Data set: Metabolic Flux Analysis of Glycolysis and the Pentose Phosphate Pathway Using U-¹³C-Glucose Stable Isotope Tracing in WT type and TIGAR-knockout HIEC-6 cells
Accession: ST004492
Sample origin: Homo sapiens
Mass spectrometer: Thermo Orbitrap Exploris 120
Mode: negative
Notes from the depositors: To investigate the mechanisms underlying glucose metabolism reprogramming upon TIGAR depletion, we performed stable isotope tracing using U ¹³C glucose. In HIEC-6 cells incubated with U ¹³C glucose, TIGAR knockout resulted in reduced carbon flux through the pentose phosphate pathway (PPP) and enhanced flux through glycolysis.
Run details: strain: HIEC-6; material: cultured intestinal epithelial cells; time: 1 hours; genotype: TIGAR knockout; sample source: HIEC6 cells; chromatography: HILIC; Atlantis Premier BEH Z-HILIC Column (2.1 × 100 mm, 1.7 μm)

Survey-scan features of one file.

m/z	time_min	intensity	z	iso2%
899.269	4.51	4.5e5	1	-
99.056	4.51	3.5e5	-	-
661.171	4.51	1.9e5	-	-
477.119	4.52	7.1e5	1	-
645.170	4.52	6.9e5	1	-
727.173	4.52	4.3e5	1	-
329.087	4.52	2.9e5	-	-
199.986	4.52	2.7e5	-	-
585.149	4.52	2.5e5	1	-
322.113	4.52	8.3e5	-	-
417.098	4.52	3.5e5	-	-
895.224	4.52	2.5e5	-	-
249.047	4.53	4.6e5	-	-
261.003	4.53	2.5e5	-	-
667.152	4.53	2.4e5	-	-
167.044	4.53	1.7e6	-	-
117.929	4.53	8.9e5	-	-
559.122	4.53	4.9e5	1	-
309.068	4.53	4.0e5	-	-
641.125	4.53	3.9e5	-	-
391.071	4.53	3.8e5	-	-
499.101	4.53	3.7e5	-	-
581.104	4.53	2.9e5	-	-
723.129	4.53	2.5e5	-	-
118.051	4.54	1.0e6	-	-
331.050	4.54	3.7e5	-	-
495.056	4.54	3.7e5	1	-
413.053	4.55	5.5e5	1	-
577.059	4.55	3.7e5	-	-
555.077	4.55	3.5e5	1	-
473.074	4.55	3.2e5	-	-
637.080	4.55	2.1e5	-	-
659.062	4.55	1.8e5	-	-
167.044	4.55	1.3e6	-	-
114.934	4.55	7.2e5	-	-
176.895	4.55	4.3e5	-	-
719.083	4.55	2.0e5	-	-
161.936	4.55	1.8e5	-	-
192.911	4.56	5.3e5	-	-
743.045	4.56	1.8e5	-	-
314.930	4.56	3.6e5	1	-
316.979	4.56	1.8e5	-	-
195.906	4.56	1.5e6	1	3
272.883	4.56	1.1e6	-	-
236.953	4.56	9.0e5	-	-
99.926	4.56	4.2e5	-	-
196.994	4.56	3.6e5	-	-
574.993	4.56	2.3e5	-	-
273.883	4.56	2.2e5	-	-
160.936	4.57	1.6e6	-	-
305.023	4.57	1.4e6	1	-
114.934	4.57	9.2e5	-	-
172.958	4.57	6.1e5	-	-
469.029	4.57	4.8e5	-	-
481.983	4.57	4.8e5	1	-
176.895	4.57	4.7e5	-	-
238.913	4.57	4.0e5	-	-
551.032	4.57	3.7e5	1	-
480.985	4.57	2.8e5	-	-
232.925	4.57	2.5e5	-	-
178.984	4.57	2.1e5	-	-
196.903	4.57	1.9e5	-	-
739.000	4.57	1.8e5	-	-
154.947	4.57	1.1e6	-	-
223.020	4.57	1.1e6	1	-
387.026	4.57	8.9e5	1	4
159.939	4.57	7.7e5	1	-
114.949	4.57	4.9e5	-	-
142.925	4.57	4.5e5	-	-
317.977	4.57	3.7e5	-	-
399.980	4.57	3.6e5	-	-
633.035	4.57	2.8e5	-	-
656.997	4.57	2.3e5	-	-
410.987	4.57	1.9e5	-	-
492.990	4.57	1.8e5	-	-
134.895	4.57	1.7e5	-	-
160.935	4.58	1.8e6	-	-
398.982	4.58	1.9e5	-	-
191.984	4.58	5.8e5	-	-
152.996	4.58	4.7e5	-	-
171.006	4.58	3.3e5	-	-
168.043	4.59	2.1e5	-	-
195.051	4.59	1.6e6	1	-
142.020	4.59	6.0e5	-	-
89.024	4.59	5.6e5	-	-
481.008	4.59	4.5e5	1	-
135.030	4.59	3.7e5	-	-
563.011	4.59	2.8e5	-	-
645.014	4.59	2.0e5	-	-
271.001	4.60	5.4e5	1	-
131.046	4.60	4.9e5	-	-
322.113	4.60	4.6e5	-	-
562.126	4.60	4.2e5	1	-
399.005	4.60	3.1e5	-	-
253.144	4.60	2.8e5	-	-
283.264	4.60	2.3e5	-	-
286.102	4.60	1.2e6	1	-
201.025	4.60	6.6e5	-	-
253.009	4.60	2.5e5	-	-
293.176	4.60	2.4e5	1	-
656.108	4.60	2.3e5	-	-
402.165	4.61	1.5e6	1	-
152.996	4.61	1.2e6	-	-
216.099	4.61	2.6e5	-	-
165.040	4.61	2.5e5	-	-
738.229	4.61	2.4e5	1	-
738.111	4.61	2.1e5	-	-
178.072	4.61	2.0e5	-	-
574.105	4.61	2.0e5	-	-
317.002	4.61	1.9e5	-	-
113.036	4.61	8.6e5	-	-
655.223	4.61	8.6e5	1	-
375.154	4.61	4.7e5	-	-
819.229	4.61	3.5e5	1	-
155.066	4.61	2.8e5	-	-
197.022	4.61	2.5e5	-	-
319.091	4.61	1.9e5	-	-
994.328	4.61	1.7e5	1	-
259.091	4.61	1.7e5	-	-
201.071	4.61	9.0e5	-	-
168.043	4.61	7.6e5	-	-
299.097	4.61	5.8e5	1	-
175.072	4.61	5.2e5	-	-
912.325	4.61	4.6e5	1	-
85.004	4.61	3.8e5	-	-
324.083	4.61	2.9e5	-	-
299.102	4.61	2.8e5	-	-
243.077	4.61	2.6e5	-	-
292.072	4.61	2.4e5	-	-
92.034	4.61	2.2e5	-	-
433.055	4.61	2.2e5	-	-
428.109	4.61	2.2e5	-	-
78.958	4.61	2.0e5	-	-
374.031	4.61	1.9e5	-	-
398.120	4.62	1.8e6	1	3
573.219	4.62	1.4e6	1	-
378.152	4.62	1.3e6	1	-
171.006	4.62	1.1e6	-	-
737.226	4.62	8.3e5	-	-
78.959	4.62	7.6e5	-	-
480.123	4.62	5.4e5	1	-
830.322	4.62	5.0e5	1	-
114.020	4.62	4.7e5	-	-
388.149	4.62	3.4e5	-	-
257.043	4.62	3.4e5	-	-
245.090	4.62	2.3e5	-	-
256.095	4.62	1.8e5	-	-
209.155	4.62	6.6e5	-	-
186.038	4.62	4.4e5	-	-
228.064	4.62	2.6e5	-	-
201.025	4.63	6.6e5	-	-
244.167	4.63	2.0e5	-	-
245.075	4.63	1.4e6	1	-
118.051	4.63	1.2e6	-	-
105.039	4.64	9.3e5	-	-
72.009	4.64	7.2e5	-	-
526.030	4.64	2.0e5	-	-
131.046	4.64	1.6e6	-	-
144.028	4.64	3.5e5	-	-
118.051	4.65	6.8e5	-	-
107.045	4.65	2.1e5	-	-
72.009	4.65	9.2e5	-	-
281.087	4.65	9.0e5	1	-
189.013	4.65	8.0e5	-	-
232.057	4.65	2.5e5	-	-
201.049	4.65	2.3e5	-	-
234.070	4.65	3.9e5	-	-
446.151	4.66	4.4e5	1	-
265.995	4.66	3.2e5	-	-
264.998	4.66	2.5e5	-	-
220.974	4.66	3.6e5	-	-
144.944	4.66	3.3e5	-	-
477.069	4.66	2.6e5	-	-
134.895	4.67	5.6e5	-	-
350.044	4.67	3.4e5	-	-
432.048	4.67	2.9e5	-	-
268.041	4.67	2.9e5	-	-
395.066	4.67	2.4e5	-	-
559.072	4.67	2.0e5	1	-
186.038	4.67	1.8e6	1	-
100.934	4.67	3.4e5	-	-
219.976	4.67	3.3e5	-	-
115.921	4.67	2.4e5	-	-
189.013	4.68	1.4e6	1	-
514.051	4.68	2.3e5	-	-
161.994	4.68	4.9e5	-	-
105.039	4.69	4.8e5	-	-
118.927	4.69	3.2e5	-	-
114.934	4.69	7.1e5	-	-
192.911	4.70	5.9e5	-	-
195.906	4.70	1.7e6	1	3
117.929	4.70	1.6e6	-	-
272.883	4.71	8.6e5	-	-
114.934	4.71	7.1e5	-	-
236.953	4.71	6.9e5	-	-
481.983	4.71	4.4e5	1	-
216.854	4.71	4.3e5	-	-
118.927	4.71	3.9e5	-	-
469.029	4.71	3.5e5	1	-
176.895	4.71	5.4e5	-	-
142.020	4.72	3.4e5	-	-
215.033	4.72	6.0e5	1	34
161.046	4.72	4.3e5	-	-
551.032	4.72	2.2e5	-	-
266.909	4.72	1.9e5	-	-
398.982	4.72	1.7e5	-	-
278.981	4.73	1.5e6	1	-
239.077	4.73	4.0e5	-	-
480.985	4.73	2.4e5	-	-
242.960	4.73	2.0e5	-	-
154.099	4.73	1.4e6	-	-
134.895	4.73	1.1e6	-	-
199.092	4.73	5.8e5	-	-
127.051	4.73	5.2e5	-	-
180.078	4.73	3.2e5	-	-
87.009	4.73	2.4e5	-	-
316.979	4.73	1.8e5	-	-
217.096	4.74	6.1e5	-	-
308.099	4.74	3.8e5	1	-
203.023	4.74	1.9e5	-	-
87.056	4.74	8.7e5	-	-
566.093	4.74	2.1e5	-	-
343.123	4.75	1.3e6	1	-
320.084	4.75	5.5e5	-	-
484.090	4.75	3.5e5	-	-
402.087	4.75	3.1e5	-	-
497.044	4.75	2.2e5	-	-
301.077	4.75	1.5e6	1	-
317.024	4.75	1.3e6	1	-
858.281	4.75	2.0e5	-	-
384.172	4.76	1.5e6	1	-
314.030	4.76	8.8e5	-	-
238.081	4.76	7.5e5	1	-
380.105	4.76	6.4e5	-	-
199.086	4.76	3.0e5	-	-
776.278	4.76	3.0e5	1	-
699.243	4.76	2.4e5	-	-
537.190	4.76	8.9e5	1	-
619.193	4.76	6.1e5	1	-
333.038	4.76	4.7e5	-	-
88.040	4.76	2.8e5	-	-
113.072	4.76	1.8e5	-	-
215.885	4.76	1.8e5	-	-
478.077	4.76	1.8e5	-	-
728.213	4.76	1.7e5	-	-
512.105	4.76	1.7e5	-	-
87.056	4.77	1.7e6	-	-
180.078	4.77	1.6e6	1	-
694.275	4.77	1.0e6	1	-
145.062	4.77	8.4e5	-	-
617.240	4.77	7.7e5	1	-
651.178	4.77	7.4e5	1	33
460.155	4.77	5.9e5	1	-
933.363	4.77	3.6e5	-	-
701.197	4.77	3.5e5	1	-
856.327	4.77	2.9e5	1	-
242.115	4.77	2.5e5	-	-
559.172	4.77	2.5e5	-	-
729.212	4.77	2.5e5	-	-
85.004	4.77	2.4e5	-	-
276.055	4.77	2.0e5	-	-
155.083	4.77	1.7e5	-	-
203.087	4.77	1.5e6	-	-
199.072	4.77	1.3e6	-	-
201.071	4.77	1.1e6	-	-
114.949	4.77	6.3e5	-	-
128.035	4.77	4.9e5	-	-
280.003	4.77	3.8e5	-	-
202.074	4.77	3.0e5	-	-
493.117	4.77	2.8e5	-	-
356.017	4.77	2.3e5	-	-
293.176	4.77	2.0e5	-	-
274.058	4.78	5.0e5	-	-
558.215	4.78	4.1e5	1	-
415.041	4.78	2.3e5	-	-
156.945	4.78	2.1e5	-	-
220.070	4.78	1.9e5	-	-
191.984	4.79	6.6e5	1	-
462.108	4.79	3.8e5	1	-
544.111	4.79	2.1e5	-	-
332.040	4.79	1.4e6	-	-
176.895	4.79	3.1e5	-	-
143.916	4.79	1.9e5	-	-
334.035	4.80	5.9e5	-	-
104.035	4.80	4.2e5	-	-
154.062	4.80	2.4e5	-	-
238.913	4.80	1.8e5	-	-
99.926	4.80	3.9e5	-	-
158.939	4.81	1.5e6	-	-
117.929	4.82	1.6e6	1	-
176.895	4.82	7.4e5	-	-
74.025	4.82	1.7e5	-	-
114.934	4.82	7.3e5	-	-
136.892	4.82	6.9e5	-	-
176.895	4.83	7.7e5	-	-
192.911	4.84	9.2e5	-	-
253.086	4.84	3.1e5	1	-
410.987	4.85	2.1e5	-	-
316.979	4.85	2.1e5	-	-
117.929	4.86	1.5e6	-	-
192.911	4.86	8.5e5	-	-
399.980	4.86	3.4e5	-	-
469.029	4.86	3.1e5	-	-
551.032	4.86	2.4e5	-	-
196.904	4.86	2.2e5	-	-
176.895	4.86	7.9e5	-	-
305.023	4.86	7.4e5	1	-
223.020	4.86	5.4e5	-	-
136.892	4.87	7.9e5	-	-
191.984	4.87	6.3e5	-	-
130.087	4.88	1.9e5	-	-
387.026	4.88	5.3e5	-	-
118.927	4.88	3.8e5	1	-
135.895	4.88	2.9e5	-	-
481.983	4.89	5.7e5	-	-
236.971	4.89	1.4e6	-	-
398.982	4.89	2.5e5	-	-
118.970	4.89	1.9e5	-	-
114.934	4.90	6.9e5	-	-
218.958	4.90	2.5e5	1	-
158.939	4.93	1.3e6	1	-
192.911	4.93	9.0e5	-	-
480.985	4.94	4.0e5	-	-
190.986	4.94	2.5e5	-	-
193.065	4.94	2.6e5	-	-
191.984	4.95	7.0e5	-	-
135.895	4.95	3.4e5	-	-
317.977	4.95	3.2e5	-	-
238.969	4.96	2.3e5	-	-
158.939	4.96	1.2e6	-	-
136.892	4.97	1.0e6	-	-
378.098	4.97	1.9e5	1	-
158.939	4.98	1.2e6	-	-
190.986	4.98	2.5e5	-	-
381.108	4.98	2.7e5	1	-
117.929	4.98	1.4e6	-	-
211.929	5.00	1.8e5	-	-
117.929	5.01	1.4e6	-	-
136.892	5.01	1.1e6	-	-
114.934	5.01	6.3e5	-	-
192.911	5.02	8.2e5	-	-
132.900	5.02	2.0e5	-	-
117.929	5.03	1.5e6	-	-
158.939	5.03	1.4e6	-	-
136.892	5.03	1.2e6	-	-
176.895	5.03	7.7e5	-	-
114.934	5.03	7.4e5	-	-
118.927	5.03	4.4e5	-	-
99.926	5.03	3.7e5	-	-
140.012	5.03	7.6e5	-	-
152.996	5.03	4.7e5	-	-
266.909	5.03	3.2e5	-	-
185.057	5.04	4.6e5	1	16
556.165	5.04	3.2e5	1	-
329.989	5.04	2.1e5	-	-
351.971	5.04	2.0e5	-	-
542.061	5.04	1.7e5	1	-
296.052	5.05	1.0e6	1	-
152.996	5.05	1.0e6	1	-
114.056	5.05	5.6e5	1	-
78.959	5.05	5.4e5	-	-
314.973	5.05	4.7e5	1	-
330.987	5.05	3.9e5	-	-
533.089	5.05	3.5e5	1	-
216.099	5.05	3.5e5	1	-
272.007	5.05	3.1e5	-	-
615.093	5.05	3.0e5	1	-
688.124	5.05	2.9e5	1	-
378.055	5.05	2.5e5	1	-
130.087	5.05	2.2e5	-	-
167.046	5.05	2.2e5	-	-
353.967	5.05	1.9e5	-	-
215.046	5.05	1.8e5	-	-
171.006	5.05	1.8e5	-	-
400.037	5.05	1.8e5	-	-
140.012	5.05	1.5e6	-	-
299.026	5.05	7.5e5	1	-
158.046	5.05	3.3e5	-	-
168.989	5.05	3.0e5	-	-
311.979	5.05	2.8e5	-	-
277.953	5.05	2.8e5	-	-
235.979	5.05	2.0e5	-	-
352.969	5.05	2.0e5	-	-
759.244	5.06	7.1e5	1	10
284.920	5.06	3.1e5	-	-
114.949	5.06	2.3e5	-	-
460.058	5.06	2.3e5	1	-
191.984	5.07	6.7e5	-	-
625.257	5.07	1.7e5	-	-
272.883	5.07	1.1e6	-	-
236.953	5.07	9.7e5	-	-
314.930	5.07	2.1e5	1	-
117.929	5.08	1.6e6	-	-
136.892	5.08	1.5e6	-	-
158.939	5.08	1.5e6	-	-
192.911	5.08	9.4e5	-	-
176.895	5.08	9.0e5	-	-
114.934	5.08	6.9e5	-	-
135.895	5.08	5.5e5	-	-
99.926	5.08	3.8e5	-	-
